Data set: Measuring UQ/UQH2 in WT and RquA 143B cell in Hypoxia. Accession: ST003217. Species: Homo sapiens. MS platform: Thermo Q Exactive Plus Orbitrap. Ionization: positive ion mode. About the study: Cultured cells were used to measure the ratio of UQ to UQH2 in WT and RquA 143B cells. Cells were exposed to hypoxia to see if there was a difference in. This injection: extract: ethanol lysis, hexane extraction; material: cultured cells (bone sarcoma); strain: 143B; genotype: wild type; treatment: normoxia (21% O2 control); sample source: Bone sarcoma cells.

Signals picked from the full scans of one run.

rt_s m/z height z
259 750.571 5.8e4 -
259 688.414 5.6e4 -
259 984.688 4.8e4 -
259 783.659 1.1e5 -
259 675.501 4.4e4 -
259 744.505 1.1e5 -
259 793.540 8.7e4 -
259 915.617 7.8e4 1
259 845.539 4.9e4 -
259 611.512 4.5e4 -
259 630.393 4.4e4 1
259 649.484 1.4e5 -
259 786.619 1.3e5 -
259 628.545 1.0e5 -
259 659.519 8.2e4 -
259 938.671 6.6e4 -
259 784.555 6.5e4 -
259 757.512 6.0e4 -
259 984.679 5.9e4 -
259 848.636 2.2e5 -
259 777.561 1.9e5 -
259 807.550 1.6e5 -
259 783.566 1.6e5 -
259 791.558 1.5e5 -
259 792.548 1.4e5 -
259 959.600 1.2e5 -
259 604.614 1.1e5 -
259 818.558 6.3e4 -
259 824.633 5.2e4 -
259 801.566 4.2e4 -
259 926.250 1.4e5 1
259 695.443 1.2e5 -
259 616.643 1.0e5 -
260 625.517 1.3e5 -
260 668.432 6.6e4 1
260 654.570 4.9e4 -
260 602.517 4.4e4 -
260 855.577 2.6e5 -
260 834.647 2.6e5 1
260 756.524 2.4e5 1
260 605.470 2.2e5 1
260 600.518 1.6e5 -
260 601.522 1.5e5 -
260 985.630 1.1e5 1
260 735.558 1.1e5 -
260 960.606 8.3e4 -
260 792.681 5.9e4 -
260 942.621 4.3e4 -
260 969.656 2.5e5 1
260 856.565 1.3e5 1
260 646.617 1.1e5 1
260 655.577 8.2e4 -
260 621.436 7.4e4 -
260 629.613 5.0e4 -
260 964.696 5.0e4 1
260 817.567 4.7e4 -
260 866.651 1.7e5 1
260 631.484 1.4e5 -
260 822.643 9.2e4 -
260 747.592 6.6e4 -
260 731.544 5.7e4 -
260 736.544 5.3e4 -
260 895.715 4.5e4 -
260 811.682 4.4e4 -
260 699.499 4.3e4 -
260 850.673 2.5e5 1
260 626.508 2.3e5 -
260 828.695 2.2e5 1
260 724.503 2.1e5 -
260 782.196 1.8e5 -
260 783.188 1.4e5 1
260 717.407 1.3e5 1
260 691.028 1.3e5 1
260 741.196 7.6e4 1
260 686.595 7.5e4 -
260 667.643 6.9e4 1
260 660.592 4.5e4 -
260 719.548 1.9e5 2
260 778.092 1.2e5 1
260 661.524 8.4e4 -
260 824.653 5.1e4 -
260 627.417 6.2e4 1
261 664.625 1.5e5 -
261 627.530 1.5e5 -
261 604.446 4.4e4 -
261 784.654 1.5e5 1
261 749.069 1.4e5 -
261 772.514 1.4e5 -
261 606.549 6.4e4 -
261 661.436 6.2e4 -
261 731.552 6.1e4 -
261 761.586 5.7e4 -
261 915.601 5.6e4 -
261 700.567 5.0e4 -
261 652.548 4.4e4 1
261 789.586 2.4e5 -
261 658.584 7.6e4 -
261 721.611 7.5e4 -
261 605.551 7.1e4 -
261 764.642 6.0e4 -
261 665.637 5.3e4 -
261 638.619 5.1e4 -
261 790.577 8.8e4 -
261 636.602 7.9e4 1
261 720.599 1.8e5 -
261 863.520 7.6e4 -
261 803.669 5.3e4 -
261 928.712 5.2e4 -
261 612.164 5.2e4 -
261 864.498 4.9e4 -
261 838.512 4.3e4 -
261 777.598 1.9e5 -
261 802.647 1.6e5 -
261 807.109 9.8e4 -
261 727.542 9.2e4 -
261 836.127 6.2e4 -
261 792.562 5.1e4 -
261 948.733 5.0e4 -
261 773.513 4.6e4 -
262 684.543 1.0e5 -
262 711.435 6.5e4 1
262 779.863 6.4e4 -
262 941.610 4.6e4 -
262 864.676 4.2e4 -
262 635.527 1.4e5 -
262 651.498 5.6e4 -
262 621.542 4.5e4 -
262 765.524 1.1e5 -
262 969.677 1.0e5 -
262 847.560 1.0e5 -
262 747.603 8.6e4 -
262 840.612 8.3e4 -
262 718.536 8.3e4 -
262 640.644 7.2e4 -
262 661.539 5.8e4 -
262 731.541 5.0e4 -
262 928.698 4.7e4 -
262 856.568 4.2e4 -
262 677.503 4.2e4 -
263 631.621 1.2e5 -
263 833.589 1.4e5 -
263 628.490 1.2e5 -
263 678.500 8.2e4 -
263 644.459 6.2e4 -
263 700.584 5.6e4 -
263 824.668 4.7e4 1
263 793.667 4.7e4 -
263 662.607 4.2e4 -
263 760.577 2.5e5 -
263 738.526 1.4e5 -
263 930.653 8.1e4 -
263 858.590 8.1e4 -
263 970.714 6.4e4 -
263 690.542 6.1e4 -
263 791.551 5.3e4 -
263 629.478 4.8e4 -
263 626.601 4.8e4 -
263 640.447 4.8e4 -
263 750.561 4.6e4 -
263 705.585 1.1e5 -
263 814.551 5.6e4 -
263 623.382 4.7e4 1
263 844.669 6.7e4 1
264 841.618 2.4e5 1
264 627.418 1.7e5 -
264 857.591 1.4e5 -
264 602.492 8.8e4 -
264 690.536 5.1e4 -
264 955.700 1.5e5 1
264 738.540 1.3e5 -
264 616.623 1.3e5 -
264 822.660 7.6e4 1
264 820.671 7.5e4 -
264 634.642 6.4e4 -
264 683.537 5.4e4 -
264 609.586 4.7e4 -
264 794.564 1.8e5 -
264 798.682 5.1e4 -
264 836.645 1.4e5 -
264 864.653 7.2e4 2
264 678.495 6.1e4 -
264 828.707 5.7e4 -
264 772.507 5.7e4 -
264 982.703 5.5e4 -
264 971.648 5.2e4 -
264 893.693 5.2e4 -
264 830.559 5.2e4 -
264 865.667 4.9e4 -
264 749.620 4.4e4 -
264 679.511 4.4e4 -
264 601.616 4.2e4 -
265 628.618 7.6e4 -
265 722.546 4.5e4 -
265 823.513 1.6e5 -
265 740.354 4.3e4 -
265 647.421 1.6e5 -
265 839.497 5.0e4 1
265 678.603 6.9e4 -
265 726.453 4.6e4 -
265 704.574 1.8e5 -
